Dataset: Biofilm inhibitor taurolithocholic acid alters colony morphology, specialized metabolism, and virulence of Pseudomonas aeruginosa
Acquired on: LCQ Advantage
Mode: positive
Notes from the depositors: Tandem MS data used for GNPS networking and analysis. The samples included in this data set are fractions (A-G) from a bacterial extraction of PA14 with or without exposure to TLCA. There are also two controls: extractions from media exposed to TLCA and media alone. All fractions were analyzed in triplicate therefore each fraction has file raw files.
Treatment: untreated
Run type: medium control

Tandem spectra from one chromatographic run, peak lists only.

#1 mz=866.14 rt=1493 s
334.46 109
348.61 45
352.07 100
366.37 46
380.33 69
381.33 63
394.34 45
474.94 897
475.89 256
488.13 45
489.53 34
490.62 80
491.65 332
492.45 156
493.44 169
503.23 33
504.54 116
506.09 999
506.96 575
507.73 49
864.35 95
866.16 517

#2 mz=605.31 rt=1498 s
278.82 37
306.45 20
313.63 96
329.22 29
362.57 19
369.75 126
370.74 33
409.79 36
410.66 20
418.57 35
424.88 44
425.74 308
436.80 28
437.53 46
482.69 32
493.07 678
549.04 999
549.65 245
594.36 18
595.00 351
596.03 51
605.01 66

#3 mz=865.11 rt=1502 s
316.66 29
334.61 104
348.03 24
351.05 34
352.31 87
362.79 36
366.40 88
380.01 30
394.06 29
474.23 59
474.91 817
479.48 27
487.37 29
489.00 64
489.97 55
491.35 177
492.29 223
504.73 105
505.61 171
506.36 999
707.07 47
865.09 447

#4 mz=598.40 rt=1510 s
242.69 98
249.51 60
250.19 60
298.45 61
305.51 129
306.28 178
354.66 184
361.80 335
362.77 101
386.38 60
410.69 92
418.18 715
466.86 125
485.39 189
486.05 113
498.34 104
541.52 999
542.13 363
578.92 85
579.91 93
596.76 76
598.24 92

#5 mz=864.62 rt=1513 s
316.79 76
334.56 465
348.63 138
349.86 108
352.15 186
354.19 76
362.57 108
365.93 133
366.62 173
394.54 81
425.50 94
472.98 56
474.84 904
488.64 126
489.62 159
490.48 126
491.54 371
492.33 217
503.85 129
505.59 789
506.42 999
863.08 153

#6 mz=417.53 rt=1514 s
159.89 172
301.95 111
304.81 97
306.05 27
320.90 525
384.88 87
416.02 999
417.28 101

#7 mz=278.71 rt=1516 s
148.68 305
162.62 33
166.58 999
180.76 127
221.90 122
241.50 59
260.75 66
276.69 58

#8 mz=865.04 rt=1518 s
307.87 36
316.86 59
334.57 258
348.58 76
352.32 109
362.71 47
365.77 48
366.44 139
380.30 108
393.80 45
474.87 999
479.39 42
488.97 47
490.29 125
490.92 35
492.06 474
502.12 51
504.14 60
504.78 50
505.67 548
506.43 784
864.96 485

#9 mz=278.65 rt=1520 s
148.71 340
166.66 999
180.60 144
204.69 63
220.89 53
232.75 83
264.43 79
278.34 118

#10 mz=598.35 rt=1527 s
249.84 43
250.45 46
298.67 118
306.35 129
354.09 56
354.85 104
355.67 39
361.96 202
362.66 55
390.71 54
408.79 37
410.63 80
418.06 356
418.67 72
466.59 50
485.50 360
498.13 53
499.32 44
541.66 999
578.87 87
579.90 109
580.92 44

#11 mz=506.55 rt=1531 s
230.51 225
270.35 262
311.78 999
333.31 228
361.63 376
376.66 283
381.47 439
389.90 138
390.76 644
405.17 222
415.19 251
425.43 626
427.78 162
434.71 628
438.02 387
442.64 683
454.86 164
461.05 346
464.92 191
477.50 350
491.10 518
506.70 350

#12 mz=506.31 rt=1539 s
281.71 579
295.05 306
311.49 118
354.18 404
367.83 398
376.69 243
390.40 619
391.88 349
393.65 143
395.27 383
404.94 201
410.38 936
413.60 394
414.73 999
432.05 566
477.63 825
484.47 47
486.85 112
489.54 41
490.91 358
495.85 443
504.59 244

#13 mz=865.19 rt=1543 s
316.81 67
332.86 26
334.61 248
348.55 125
352.23 190
362.83 42
366.09 100
366.93 27
380.43 123
394.30 47
474.89 999
485.30 46
486.46 31
489.04 90
490.22 92
491.35 171
492.23 461
504.35 64
505.09 191
505.94 773
506.55 785
865.03 869

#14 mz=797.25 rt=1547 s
224.69 248
306.81 55
334.68 136
655.37 90
739.78 146
769.96 72
797.08 999

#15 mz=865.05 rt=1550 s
316.81 36
334.59 116
348.79 28
352.30 52
362.64 26
366.16 67
366.98 17
380.25 44
394.50 28
474.90 702
486.67 17
487.75 37
488.93 64
490.19 61
491.18 105
492.16 270
504.61 140
505.29 53
506.23 999
507.98 19
707.09 20
865.11 311

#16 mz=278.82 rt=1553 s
112.68 123
148.79 893
150.47 402
162.54 36
165.18 101
166.65 999
197.35 85
204.63 332
260.83 110

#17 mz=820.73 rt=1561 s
311.62 293
337.06 149
446.04 292
620.78 244
624.61 304
637.88 747
651.96 388
674.06 329
757.23 556
758.34 344
801.15 999
803.00 463
819.12 619
820.89 485

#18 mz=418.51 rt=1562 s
242.13 150
264.53 159
304.73 469
305.66 541
321.41 138
325.75 113
361.77 999
362.78 304
364.22 41
377.59 241

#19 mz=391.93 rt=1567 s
112.54 32
148.86 930
149.71 24
162.88 37
166.61 400
180.50 32
259.10 29
260.33 338
278.60 999
279.55 18

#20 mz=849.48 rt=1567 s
364.44 68
458.84 362
472.92 40
474.42 91
475.25 226
476.13 454
476.81 31
490.24 999
493.89 20
605.46 164
654.15 46
732.23 139
734.71 23
735.72 57
764.03 71
803.11 28
817.78 52
836.33 74
849.17 26

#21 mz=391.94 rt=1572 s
112.51 25
148.89 839
150.01 27
162.84 49
166.62 541
167.60 11
180.60 58
259.43 32
260.36 290
277.39 14
278.61 999
279.64 23

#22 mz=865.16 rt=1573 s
316.81 125
333.69 65
334.62 105
348.48 76
351.15 38
352.37 135
362.58 74
366.49 105
379.79 69
380.60 43
394.34 38
474.87 999
487.17 32
490.41 68
491.54 386
492.39 175
499.91 34
504.23 58
504.99 61
505.82 568
506.42 487
864.95 565

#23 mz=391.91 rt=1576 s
112.50 55
148.85 998
149.79 14
163.03 42
166.62 508
180.53 56
258.19 12
259.01 37
260.34 297
278.58 999
279.68 16
351.02 11

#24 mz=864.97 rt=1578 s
316.68 59
333.58 108
334.45 308
348.75 244
352.15 144
362.86 69
365.88 99
366.63 60
380.42 215
393.93 76
473.30 68
474.88 999
483.08 129
488.35 84
489.90 112
490.93 187
492.08 530
502.73 91
504.25 178
505.59 584
506.44 829
865.03 562

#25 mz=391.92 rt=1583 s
112.49 47
120.79 14
148.88 946
149.86 10
162.77 25
164.95 11
166.68 442
180.55 47
258.99 33
259.87 122
260.50 322
277.94 46
278.65 999

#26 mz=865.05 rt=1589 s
316.87 60
334.11 67
334.73 114
348.51 82
351.91 100
352.55 45
362.75 53
366.20 66
379.75 42
380.42 30
394.46 50
474.88 767
483.70 38
487.49 28
489.44 43
490.74 65
491.58 117
492.25 294
504.60 126
505.53 275
506.36 999
865.06 364

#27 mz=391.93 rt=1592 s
112.48 41
148.26 20
148.86 972
162.87 61
165.92 16
166.64 446
180.77 40
257.30 12
260.26 409
277.03 21
277.97 50
278.66 999
279.62 37

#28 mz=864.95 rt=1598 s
316.97 29
334.47 240
352.29 116
362.72 50
365.10 37
365.96 47
380.07 51
394.24 114
474.91 999
479.30 59
486.37 27
487.93 54
488.63 26
490.14 120
491.70 324
492.45 139
503.56 27
504.46 41
505.38 303
506.42 876
863.42 29
865.16 233

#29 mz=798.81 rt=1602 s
407.56 410
440.62 116
497.13 264
547.15 94
640.49 179
648.08 243
658.07 215
669.23 31
696.98 134
780.48 528
790.75 385
798.60 999

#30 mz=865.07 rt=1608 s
316.83 90
322.45 39
334.48 130
348.71 92
352.36 200
362.63 68
366.42 44
380.37 144
394.42 32
474.84 999
481.50 24
484.90 24
489.05 45
490.12 116
491.64 309
492.46 165
503.70 24
505.09 172
506.19 938
692.24 27
854.81 25
865.05 500
